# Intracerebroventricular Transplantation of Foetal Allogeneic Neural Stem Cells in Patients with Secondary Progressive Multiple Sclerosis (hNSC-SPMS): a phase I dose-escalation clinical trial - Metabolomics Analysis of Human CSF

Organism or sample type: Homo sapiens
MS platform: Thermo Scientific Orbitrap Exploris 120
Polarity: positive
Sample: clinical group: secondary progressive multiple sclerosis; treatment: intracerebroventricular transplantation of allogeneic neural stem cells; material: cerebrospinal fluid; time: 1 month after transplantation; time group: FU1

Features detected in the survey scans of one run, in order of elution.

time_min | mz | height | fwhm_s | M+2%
0.67 | 600.7450 | 3.8e5 | 1 | -
0.67 | 622.5438 | 3.7e5 | 1 | -
0.67 | 212.8389 | 3.6e5 | 2 | -
0.67 | 800.4136 | 3.5e5 | 1 | -
0.67 | 562.5879 | 3.5e5 | 1 | -
0.67 | 796.4196 | 3.5e5 | 1 | -
0.67 | 624.5409 | 3.4e5 | 1 | -
0.67 | 602.5757 | 3.4e5 | 1 | -
0.67 | 726.4809 | 3.2e5 | 1 | -
0.67 | 506.8686 | 3.1e5 | 1 | -
0.67 | 720.4897 | 3.0e5 | 1 | -
0.67 | 368.9102 | 3.0e5 | 2 | -
0.67 | 788.4340 | 2.8e5 | 1 | -
0.67 | 538.7921 | 2.8e5 | 1 | -
0.67 | 612.5608 | 2.8e5 | 1 | -
0.67 | 658.7053 | 2.8e5 | 2 | -
0.67 | 678.7472 | 2.7e5 | 1 | -
0.67 | 602.7419 | 2.3e5 | 1 | -
0.67 | 620.5468 | 2.3e5 | 1 | -
0.67 | 554.6022 | 2.2e5 | 1 | -
0.67 | 496.6436 | 2.2e5 | 1 | -
0.67 | 626.5378 | 2.1e5 | 1 | -
0.67 | 259.0277 | 2.1e5 | 1 | -
0.67 | 544.7831 | 2.0e5 | 1 | -
0.67 | 794.4226 | 2.0e5 | 1 | -
0.67 | 660.7005 | 1.9e5 | 1 | -
0.67 | 502.6322 | 1.9e5 | 1 | -
0.67 | 486.8245 | 1.4e5 | 1 | -
0.67 | 636.1485 | 1.2e5 | 4 | -
0.68 | 786.6330 | 8.0e5 | 1 | -
0.68 | 786.4368 | 8.0e5 | 1 | -
0.68 | 844.5917 | 7.8e5 | 1 | -
0.68 | 778.4484 | 7.8e5 | 1 | -
0.68 | 152.0318 | 7.5e5 | 1 | -
0.68 | 728.6746 | 7.3e5 | 1 | -
0.68 | 848.5856 | 6.5e5 | 1 | -
0.68 | 788.6300 | 5.9e5 | 1 | -
0.68 | 726.6777 | 5.8e5 | 1 | -
0.68 | 784.6359 | 5.7e5 | 1 | -
0.68 | 730.6717 | 5.5e5 | 1 | -
0.68 | 842.5941 | 4.9e5 | 1 | -
0.68 | 666.7218 | 4.8e5 | 1 | -
0.68 | 904.5471 | 4.6e5 | 1 | -
0.68 | 556.7952 | 4.2e5 | 1 | -
0.68 | 790.6273 | 3.9e5 | 1 | -
0.68 | 902.5503 | 3.8e5 | 1 | -
0.68 | 510.8166 | 3.7e5 | 1 | -
0.68 | 328.9985 | 3.6e5 | 1 | -
0.68 | 185.0322 | 3.6e5 | 1 | -
0.68 | 900.3567 | 2.8e5 | 1 | -
0.68 | 674.7102 | 2.7e5 | 1 | -
0.68 | 898.3598 | 2.7e5 | 1 | -
0.68 | 337.9052 | 2.6e5 | 1 | -
0.68 | 174.1237 | 2.2e5 | 3 | -
0.68 | 512.8138 | 2.2e5 | 1 | -
0.68 | 221.9879 | 2.0e5 | 1 | -
0.68 | 724.6808 | 2.0e5 | 1 | -
0.68 | 320.7704 | 2.0e5 | 1 | -
0.68 | 842.3983 | 1.9e5 | 1 | -
0.68 | 339.9023 | 1.9e5 | 1 | -
0.68 | 850.5826 | 1.7e5 | 1 | -
0.68 | 279.9465 | 1.3e5 | 1 | -
0.68 | 144.0655 | 7.7e5 | 2 | -
0.68 | 550.8046 | 5.9e5 | 1 | -
0.68 | 614.7541 | 5.7e5 | 1 | -
0.68 | 152.0220 | 5.1e5 | 1 | -
0.68 | 263.0737 | 5.1e5 | 3 | -
0.68 | 436.8841 | 4.8e5 | 1 | -
0.68 | 616.9476 | 4.4e5 | 1 | -
0.68 | 90.0550 | 4.3e5 | 1 | -
0.68 | 608.7634 | 4.2e5 | 1 | -
0.68 | 434.8871 | 3.7e5 | 1 | -
0.68 | 906.5446 | 3.5e5 | 1 | -
0.68 | 614.9505 | 3.4e5 | 1 | -
0.68 | 263.0082 | 2.5e5 | 1 | -
0.68 | 618.9446 | 1.8e5 | 1 | -
0.68 | 87.0805 | 1.8e5 | 1 | -
0.68 | 101.0962 | 9.8e4 | 2 | -
0.69 | 189.1345 | 7.8e5 | 1 | -
0.69 | 316.1115 | 6.2e5 | 1 | -
0.69 | 499.0334 | 5.2e5 | 1 | -
0.69 | 332.0952 | 4.1e5 | 1 | -
0.69 | 231.1451 | 3.7e5 | 2 | -
0.69 | 501.0303 | 3.1e5 | 1 | -
0.69 | 129.0659 | 2.9e5 | 1 | -
0.69 | 276.1189 | 2.6e5 | 1 | -
0.69 | 233.0631 | 2.5e5 | 1 | -
0.69 | 354.0771 | 1.8e5 | 2 | -
0.69 | 87.0441 | 1.3e5 | 2 | -
0.69 | 176.0406 | 8.2e5 | 1 | -
0.69 | 249.1557 | 5.5e5 | 1 | -
0.69 | 115.0634 | 3.8e5 | 1 | -
0.69 | 245.1356 | 3.4e5 | 1 | -
0.69 | 228.1226 | 3.3e5 | 1 | -
0.69 | 133.0738 | 2.9e5 | 1 | -
0.69 | 294.9567 | 1.4e5 | 1 | -
0.70 | 187.0577 | 7.0e5 | 1 | -
0.70 | 179.0047 | 5.1e5 | 1 | -
0.70 | 146.1176 | 4.9e5 | 1 | -
0.70 | 220.0691 | 2.2e5 | 2 | -
